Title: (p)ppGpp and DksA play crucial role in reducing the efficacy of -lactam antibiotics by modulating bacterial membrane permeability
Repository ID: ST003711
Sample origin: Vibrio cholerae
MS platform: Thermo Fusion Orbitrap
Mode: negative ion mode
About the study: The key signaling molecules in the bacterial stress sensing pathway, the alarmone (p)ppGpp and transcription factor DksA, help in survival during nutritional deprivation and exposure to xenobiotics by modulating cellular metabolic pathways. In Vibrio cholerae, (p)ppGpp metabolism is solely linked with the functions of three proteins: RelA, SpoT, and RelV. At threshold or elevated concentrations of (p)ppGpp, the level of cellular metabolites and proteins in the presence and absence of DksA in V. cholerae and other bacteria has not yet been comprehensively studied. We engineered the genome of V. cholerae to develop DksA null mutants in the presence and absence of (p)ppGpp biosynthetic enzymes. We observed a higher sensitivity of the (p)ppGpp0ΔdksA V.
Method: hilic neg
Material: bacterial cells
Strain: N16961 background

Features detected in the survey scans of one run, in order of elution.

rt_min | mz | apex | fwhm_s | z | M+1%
7.05 | 468.792 | 8.4e3 | 14 | - | -
7.05 | 94.980 | 7.5e3 | 44 | - | -
7.05 | 396.839 | 7.0e3 | 11 | - | -
7.05 | 372.813 | 6.3e3 | 23 | - | -
7.05 | 354.820 | 4.7e3 | 27 | - | -
7.05 | 640.720 | 4.6e3 | 9 | - | -
7.08 | 394.859 | 3.4e4 | 12 | - | -
7.08 | 296.882 | 3.3e4 | 14 | - | -
7.08 | 432.816 | 2.1e4 | 7 | - | -
7.08 | 334.838 | 2.0e4 | 14 | - | -
7.08 | 564.790 | 1.8e4 | 12 | - | -
7.08 | 370.833 | 1.7e4 | 23 | - | -
7.08 | 352.868 | 1.3e4 | 12 | - | -
7.08 | 254.891 | 1.2e4 | 14 | - | -
7.08 | 630.749 | 8.8e3 | 9 | - | -
7.08 | 624.811 | 8.4e3 | 14 | - | -
7.08 | 506.748 | 7.7e3 | 7 | - | -
7.08 | 728.725 | 7.0e3 | 9 | - | -
7.08 | 592.793 | 7.0e3 | 12 | - | -
7.08 | 157.052 | 4.7e3 | 23 | - | -
7.11 | 378.865 | 4.7e4 | 11 | - | -
7.11 | 156.967 | 4.3e4 | 9 | - | -
7.11 | 286.890 | 2.6e4 | 12 | - | -
7.11 | 590.814 | 2.0e4 | 11 | - | -
7.11 | 688.791 | 1.8e4 | 9 | - | -
7.11 | 288.888 | 1.2e4 | 12 | - | -
7.11 | 566.787 | 1.1e4 | 11 | - | -
7.11 | 662.768 | 1.1e4 | 12 | - | -
7.11 | 478.840 | 1.1e4 | 9 | - | -
7.11 | 450.845 | 1.0e4 | 9 | - | -
7.11 | 380.844 | 8.0e3 | 7 | - | -
7.11 | 264.961 | 7.1e3 | 16 | - | -
7.11 | 494.854 | 6.8e3 | 7 | - | -
7.11 | 576.798 | 6.8e3 | 7 | - | -
7.11 | 468.828 | 6.8e3 | 7 | - | -
7.11 | 760.743 | 6.7e3 | 7 | - | -
7.11 | 580.821 | 6.6e3 | 9 | - | -
7.11 | 370.851 | 6.0e3 | 7 | - | -
7.14 | 280.888 | 4.5e4 | 11 | - | -
7.14 | 492.873 | 4.4e4 | 7 | - | -
